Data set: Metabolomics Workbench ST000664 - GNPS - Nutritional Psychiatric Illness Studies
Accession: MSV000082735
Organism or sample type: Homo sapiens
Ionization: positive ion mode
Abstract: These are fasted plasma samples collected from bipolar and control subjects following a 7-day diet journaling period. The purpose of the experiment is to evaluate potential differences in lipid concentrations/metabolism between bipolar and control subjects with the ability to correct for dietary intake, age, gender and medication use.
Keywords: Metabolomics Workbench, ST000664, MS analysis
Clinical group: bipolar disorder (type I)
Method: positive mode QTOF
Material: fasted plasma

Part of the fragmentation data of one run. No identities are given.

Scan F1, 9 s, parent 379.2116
> 101.062/6%
> 149.024/37%
> 154.933/9%
> 172.944/15%
> 196.943/14%
> 198.962/6%
> 214.953/100%
> 216.950/7%
> 232.963/15%
> 256.968/20%
> 257.000/11%
> 258.940/10%
> 258.956/25%
> 258.970/15%
> 259.961/11%
> 275.017/5%
> 316.906/6%
> 318.978/5%
> 319.005/7%
> 319.012/6%
> 337.031/14%
> 379.209/6%

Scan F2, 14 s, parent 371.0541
> 59.059/98%
> 116.962/51%
> 129.048/10%
> 147.060/7%
> 195.025/100%
> 232.969/28%
> 232.987/7%
> 250.975/15%
> 268.244/43%
> 292.985/24%
> 311.004/16%
> 328.987/29%

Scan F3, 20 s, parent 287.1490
> 69.036/14%
> 71.040/46%
> 73.034/27%
> 88.064/25%
> 106.966/15%
> 113.059/74%
> 127.935/27%
> 144.957/24%
> 144.966/18%
> 161.986/22%
> 177.040/15%
> 179.040/100%
> 180.938/34%
> 181.037/53%
> 184.171/46%
> 197.961/39%
> 227.052/14%
> 252.203/24%
> 269.150/19%
> 270.233/45%
> 270.278/34%
> 287.150/96%

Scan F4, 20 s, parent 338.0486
> 71.038/22%
> 73.035/5%
> 88.064/15%
> 90.062/5%
> 177.043/100%
> 179.039/91%
> 230.048/4%
> 232.044/7%
> 283.049/4%
> 285.046/19%
> 302.032/4%

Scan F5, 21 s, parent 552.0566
> 177.043/31%
> 179.041/23%
> 181.033/11%
> 230.049/8%
> 283.051/21%
> 285.046/35%
> 287.042/13%
> 336.058/28%
> 337.056/17%
> 338.050/100%
> 339.047/21%
> 340.048/42%
> 391.056/17%
> 392.052/15%
> 393.055/27%
> 444.051/25%
> 445.059/13%
> 446.056/42%
> 448.051/11%
> 497.061/12%
> 499.055/21%
> 501.055/13%

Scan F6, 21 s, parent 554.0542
> 177.043/33%
> 179.040/34%
> 181.037/20%
> 283.048/16%
> 285.046/42%
> 287.041/34%
> 338.050/42%
> 339.041/14%
> 340.045/100%
> 342.045/47%
> 344.049/16%
> 391.058/25%
> 393.050/64%
> 394.059/12%
> 395.042/28%
> 444.057/17%
> 446.055/40%
> 447.055/15%
> 448.054/51%
> 450.041/18%
> 499.045/23%
> 501.051/20%

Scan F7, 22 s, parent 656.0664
> 198.096/35%
> 219.019/18%
> 269.003/20%
> 355.124/35%
> 357.105/100%
> 358.107/47%
> 391.061/49%
> 414.198/51%
> 452.136/13%
> 556.170/29%
> 639.175/16%

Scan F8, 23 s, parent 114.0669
> 55.055/21%
> 69.066/9%
> 86.068/100%

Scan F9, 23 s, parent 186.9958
> 104.993/100%
> 112.895/31%
> 186.995/23%

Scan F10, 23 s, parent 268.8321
> 104.992/40%
> 112.895/100%
> 186.994/39%
> 268.830/15%

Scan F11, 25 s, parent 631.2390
> 114.892/26%
> 136.942/40%
> 138.936/21%
> 234.917/41%
> 292.876/33%
> 294.872/53%
> 299.138/100%
> 302.946/37%
> 315.099/21%
> 316.913/25%
> 332.891/19%
> 334.897/61%
> 336.891/23%
> 368.858/23%
> 434.843/18%
> 513.215/45%
> 530.854/19%
> 532.840/44%
> 548.783/18%
> 571.217/18%
> 613.230/29%
> 631.245/93%

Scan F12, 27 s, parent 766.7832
> 112.896/14%
> 136.941/10%
> 210.872/6%
> 218.943/9%
> 234.915/20%
> 292.876/100%
> 300.952/6%
> 308.849/35%
> 316.919/18%
> 332.894/17%
> 390.853/16%
> 414.893/10%
> 472.851/46%
> 488.828/57%
> 496.900/17%
> 512.869/14%
> 570.826/58%
> 586.806/52%
> 594.885/7%
> 610.858/12%
> 668.807/41%
> 766.788/92%

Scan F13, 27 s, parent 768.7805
> 136.941/10%
> 218.943/10%
> 234.917/13%
> 292.872/25%
> 294.875/50%
> 308.852/10%
> 310.846/18%
> 316.918/17%
> 332.892/18%
> 392.851/13%
> 392.905/29%
> 414.893/14%
> 472.846/12%
> 474.847/36%
> 488.822/13%
> 490.825/47%
> 572.826/60%
> 588.801/44%
> 670.804/27%
> 670.844/18%
> 670.882/12%
> 768.780/100%

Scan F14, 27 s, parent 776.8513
> 136.939/21%
> 218.943/22%
> 234.918/30%
> 236.914/16%
> 300.945/23%
> 316.919/50%
> 318.919/37%
> 398.922/18%
> 414.891/16%
> 416.899/17%
> 480.924/17%
> 482.923/28%
> 496.896/28%
> 498.900/59%
> 514.871/20%
> 578.902/26%
> 580.906/44%
> 594.882/22%
> 596.874/71%
> 678.871/35%
> 716.823/17%
> 776.850/100%

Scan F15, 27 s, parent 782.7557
> 112.897/10%
> 136.939/8%
> 210.874/8%
> 218.940/7%
> 234.916/28%
> 292.877/43%
> 308.847/57%
> 316.918/16%
> 324.903/6%
> 332.894/38%
> 390.848/17%
> 406.824/13%
> 414.896/7%
> 488.829/68%
> 504.800/26%
> 512.862/6%
> 586.809/96%
> 602.777/43%
> 602.859/5%
> 610.848/8%
> 684.785/48%
> 782.755/100%

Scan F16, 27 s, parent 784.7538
> 114.894/10%
> 136.941/11%
> 234.919/21%
> 292.875/25%
> 294.870/30%
> 308.845/12%
> 310.848/41%
> 332.890/15%
> 334.888/13%
> 392.852/12%
> 416.890/11%
> 488.825/23%
> 490.824/55%
> 506.794/33%
> 528.832/16%
> 586.798/17%
> 588.800/69%
> 588.849/13%
> 604.775/43%
> 612.846/12%
> 686.781/49%
> 784.750/100%

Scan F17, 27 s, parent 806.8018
> 136.940/13%
> 218.942/11%
> 234.916/47%
> 316.918/45%
> 332.893/94%
> 414.895/40%
> 430.872/19%
> 512.871/73%
> 528.847/53%
> 610.846/100%
> 626.823/41%
> 708.827/33%
> 776.760/4%
> 806.801/89%

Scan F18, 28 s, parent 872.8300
> 136.940/7%
> 218.943/10%
> 234.917/15%
> 300.944/14%
> 316.919/56%
> 332.894/24%
> 398.922/21%
> 414.897/25%
> 480.762/6%
> 480.921/16%
> 496.900/53%
> 512.872/26%
> 578.897/33%
> 594.874/61%
> 610.849/12%
> 676.878/26%
> 692.849/29%
> 774.683/5%
> 774.848/47%
> 812.733/5%
> 842.700/6%
> 872.828/100%

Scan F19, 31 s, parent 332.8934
> 136.940/100%
> 234.917/78%
> 235.047/5%
> 272.941/4%
> 332.894/14%

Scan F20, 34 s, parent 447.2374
> 59.062/28%
> 60.065/7%
> 254.204/2%
> 385.078/2%
> 387.329/1%
> 411.289/2%
> 430.201/4%
> 447.238/100%

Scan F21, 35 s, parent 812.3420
> 398.241/6%
> 425.136/100%
> 426.140/99%

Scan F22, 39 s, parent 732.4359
> 255.108/29%
> 269.122/8%
> 287.140/5%
> 297.123/82%
> 315.134/98%
> 357.182/100%
> 404.205/6%
> 416.237/4%
> 732.432/93%

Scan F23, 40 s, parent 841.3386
> 425.133/9%
> 426.141/16%
> 427.134/24%
> 453.166/36%
> 454.170/53%
> 455.169/100%
> 841.341/23%

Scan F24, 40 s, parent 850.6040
> 376.258/12%
> 435.313/6%
> 475.362/100%
> 850.612/16%

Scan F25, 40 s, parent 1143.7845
> 376.259/56%
> 393.286/100%
> 751.508/29%
> 768.536/87%
> 1143.789/19%

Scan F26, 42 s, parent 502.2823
> 81.074/1%
> 87.091/1%
> 88.076/19%
> 119.084/10%
> 135.078/2%
> 183.144/1%
> 225.180/1%
> 273.213/1%
> 279.228/7%
> 281.137/2%
> 333.278/2%
> 389.338/3%
> 403.346/4%
> 413.349/7%
> 415.211/19%
> 431.351/10%
> 449.357/7%
> 449.375/2%
> 467.375/10%
> 485.374/6%
> 502.282/100%

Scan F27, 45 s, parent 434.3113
> 59.063/17%
> 119.086/3%
> 120.090/2%
> 121.092/1%
> 135.080/1%
> 136.085/1%
> 376.259/2%
> 417.217/10%
> 434.312/100%

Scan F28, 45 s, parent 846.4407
> 119.086/9%
> 281.140/7%
> 415.211/100%
> 432.237/47%
> 846.438/26%

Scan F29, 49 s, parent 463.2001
> 59.063/41%
> 88.076/3%
> 149.094/3%
> 195.037/3%
> 293.206/4%
> 298.939/2%
> 329.246/3%
> 342.034/5%
> 343.269/2%
> 359.230/3%
> 376.260/34%
> 380.958/5%
> 399.314/7%
> 399.337/5%
> 403.215/4%
> 421.230/4%
> 427.318/12%
> 430.083/2%
> 445.329/19%
> 446.120/13%
> 446.314/2%
> 463.198/100%

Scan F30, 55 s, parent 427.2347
> 59.063/46%
> 232.990/8%
> 269.154/2%
> 363.318/6%
> 368.196/5%
> 391.318/23%
> 409.331/3%
> 409.359/3%
> 410.288/5%
> 427.234/100%
